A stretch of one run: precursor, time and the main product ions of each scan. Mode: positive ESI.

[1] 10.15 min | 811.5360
	811.5382=1.000
	135.0824=0.060
	639.3323=0.042
	775.2229=0.038
	472.2571=0.037
	401.1547=0.034
	731.2948=0.034
	731.2764=0.033
	135.0761=0.030
	691.7529=0.028

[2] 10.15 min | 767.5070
	767.5119=1.000
	593.8849=0.049
	167.0773=0.039
	161.0620=0.038
	740.2792=0.032
	186.0894=0.031
	436.7153=0.030
	744.7116=0.030
	578.5590=0.028
	634.3163=0.028

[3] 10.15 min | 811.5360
	811.5403=1.000
	403.0724=0.098
	135.0853=0.072
	731.2982=0.071
	558.7158=0.054
	659.2155=0.053
	475.1605=0.047
	597.3187=0.044
	719.3397=0.043
	503.3384=0.041

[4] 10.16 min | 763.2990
	763.3080=1.000
	668.2547=0.039
	668.7673=0.018
	711.2782=0.017
	281.1006=0.016
	625.2441=0.016
	446.4124=0.013
	195.0571=0.012
	711.8022=0.009
	540.2139=0.009

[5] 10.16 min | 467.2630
	355.0939=1.000
	311.0911=0.970
	313.2726=0.746
	385.1541=0.642
	438.7836=0.642
	179.0933=0.612
	259.1724=0.492
	217.1487=0.448
	423.7782=0.448
	276.1616=0.433

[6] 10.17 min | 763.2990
	763.3059=1.000
	281.0971=0.017
	634.2466=0.012
	625.2476=0.010
	539.2056=0.010
	720.7943=0.010
	720.2969=0.009
	711.7808=0.009
	669.2836=0.008
	677.2797=0.008

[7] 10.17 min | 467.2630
	314.2897=1.000
	292.1038=0.677
	198.9685=0.625
	133.0843=0.531
	313.2691=0.531
	237.1808=0.500
	345.1822=0.489
	349.1853=0.458
	449.2113=0.406
	231.1095=0.354

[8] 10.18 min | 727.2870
	727.2931=1.000
	684.2745=0.077
	684.7678=0.052
	490.2390=0.040
	299.1094=0.037
	553.2365=0.035
	677.2946=0.034
	610.2673=0.029
	675.7685=0.029
	363.2673=0.029

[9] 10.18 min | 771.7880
	771.7933=1.000
	281.0993=0.211
	454.1768=0.168
	135.0822=0.161
	660.2304=0.151
	711.3052=0.134
	664.3279=0.124
	679.9088=0.117
	539.2212=0.111
	467.2202=0.094

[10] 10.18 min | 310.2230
	294.1400=1.000
	294.1965=0.989
	251.0924=0.785
	186.1282=0.763
	77.0449=0.656
	161.1419=0.624
	260.2604=0.602
	200.1090=0.462
	273.0846=0.441
	237.0719=0.387

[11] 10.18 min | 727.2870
	727.2957=1.000
	634.2645=0.087
	632.2635=0.055
	493.3141=0.031
	554.2354=0.031
	388.2552=0.026
	684.7815=0.023
	562.7240=0.022
	512.9916=0.021
	511.1270=0.020

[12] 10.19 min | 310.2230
	67.0203=1.000
	294.1401=0.973
	211.0604=0.430
	232.2083=0.342
	205.1918=0.316
	165.0193=0.272
	107.0921=0.263
	159.1224=0.245
	213.1950=0.245
	149.1333=0.237

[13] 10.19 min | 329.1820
	187.1120=1.000
	188.1164=0.161
	227.1489=0.156
	213.1253=0.136
	171.0779=0.133
	213.1385=0.076
	157.0640=0.067
	251.1787=0.067
	227.1389=0.059
	199.1080=0.058

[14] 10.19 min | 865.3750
	135.0814=1.000
	136.0844=0.100
	865.3682=0.071
	615.3455=0.062
	108.0557=0.061
	757.3562=0.052
	107.0511=0.046
	758.3525=0.046
	681.3334=0.044

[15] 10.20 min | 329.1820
	187.1118=1.000
	213.1270=0.228
	171.0821=0.136
	188.1154=0.086
	171.0741=0.053
	143.0919=0.041

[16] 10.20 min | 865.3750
	135.0808=1.000
	825.4769=0.098
	845.4625=0.078
	758.3801=0.076
	771.3568=0.068
	757.3301=0.064
	756.3519=0.061
	757.3538=0.055
	483.7458=0.045
	664.3318=0.045

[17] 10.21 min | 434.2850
	137.0655=1.000
	146.9869=0.938
	223.1588=0.787
	374.3170=0.700
	253.1963=0.612
	305.2294=0.600
	130.0829=0.588
	175.1458=0.563
	393.2207=0.488
	209.1190=0.475

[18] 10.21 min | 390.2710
	215.1553=1.000
	201.1988=0.852
	150.0238=0.754
	349.2161=0.721
	292.0741=0.672
	107.0561=0.590
	195.1431=0.590
	233.1613=0.557
	289.2182=0.557
	121.0678=0.541

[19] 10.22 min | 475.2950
	475.3017=1.000
	381.1792=0.156
	281.1714=0.153
	453.1695=0.146
	435.2443=0.132
	353.1705=0.121
	403.2970=0.121
	352.1830=0.118
	80.9536=0.104
	276.9088=0.101

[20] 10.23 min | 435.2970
	189.1776=1.000
	177.1686=0.794
	145.1006=0.757
	227.1818=0.757
	389.3135=0.522
	119.0870=0.463
	203.1918=0.449
	380.2762=0.353
	353.1731=0.345
	161.1326=0.309

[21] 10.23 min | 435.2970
	389.3222=1.000
	199.1501=0.492
	381.2006=0.459
	95.0897=0.443
	394.2852=0.443
	163.1542=0.355
	235.2248=0.350
	119.0869=0.344
	205.0004=0.328
	173.1380=0.301

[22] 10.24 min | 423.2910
	281.1841=1.000
	376.3175=0.966
	281.1951=0.500
	376.3387=0.321
	264.2005=0.265
	159.1147=0.235
	377.3225=0.232
	257.2406=0.216
	147.1235=0.213
	205.1954=0.210

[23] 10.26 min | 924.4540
	135.0800=1.000
	924.4416=0.405
	917.3480=0.062
	525.2359=0.055
	893.2471=0.049

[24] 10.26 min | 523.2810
	184.0769=1.000
	345.2245=0.552
	441.7950=0.500
	385.2914=0.439
	483.1768=0.421
	483.3006=0.412
	283.1283=0.368
	81.0348=0.351
	350.1913=0.324
	483.3762=0.307

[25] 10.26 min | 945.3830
	945.3743=1.000
	815.4220=0.049
	928.5297=0.040
	863.9837=0.030
	735.2846=0.029
	718.2857=0.023
	645.6621=0.022
	866.4646=0.021
	640.9198=0.016
	598.2552=0.016

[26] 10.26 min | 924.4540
	135.0798=1.000
	924.4460=0.463
	470.2190=0.059
	910.7700=0.059
	909.4531=0.058

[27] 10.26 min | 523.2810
	184.0703=1.000
	523.2814=0.947
	483.1638=0.564
	104.1095=0.543
	337.2579=0.534
	369.2018=0.406
	414.1783=0.406
	104.1047=0.403
	473.7527=0.391
	196.1180=0.346

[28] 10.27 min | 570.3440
	248.1298=1.000
	239.1882=0.818
	250.9970=0.727
	476.3978=0.709
	319.1523=0.691
	399.2412=0.655
	282.1800=0.618
	436.1568=0.600
	292.1955=0.527
	463.3986=0.527

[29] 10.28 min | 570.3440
	162.0859=1.000
	327.0766=0.943
	532.9066=0.743
	205.1664=0.643
	535.3296=0.600
	221.1370=0.557
	445.1003=0.543
	453.8015=0.529
	515.8766=0.529
	418.2724=0.500

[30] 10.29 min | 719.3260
	719.3358=1.000
	371.1595=0.172
	371.1768=0.087
	508.1032=0.040
	643.3600=0.031
	702.3479=0.026
	131.0711=0.025
	409.8618=0.025
	372.1691=0.025
	428.1850=0.023

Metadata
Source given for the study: cover crops
Study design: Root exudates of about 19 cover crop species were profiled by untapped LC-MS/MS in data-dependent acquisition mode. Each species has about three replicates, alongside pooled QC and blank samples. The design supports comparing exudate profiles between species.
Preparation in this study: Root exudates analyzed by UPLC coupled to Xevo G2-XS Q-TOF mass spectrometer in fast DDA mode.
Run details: material: root exudate
Data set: CoverCrop RootExudates LCMS/MS DDA
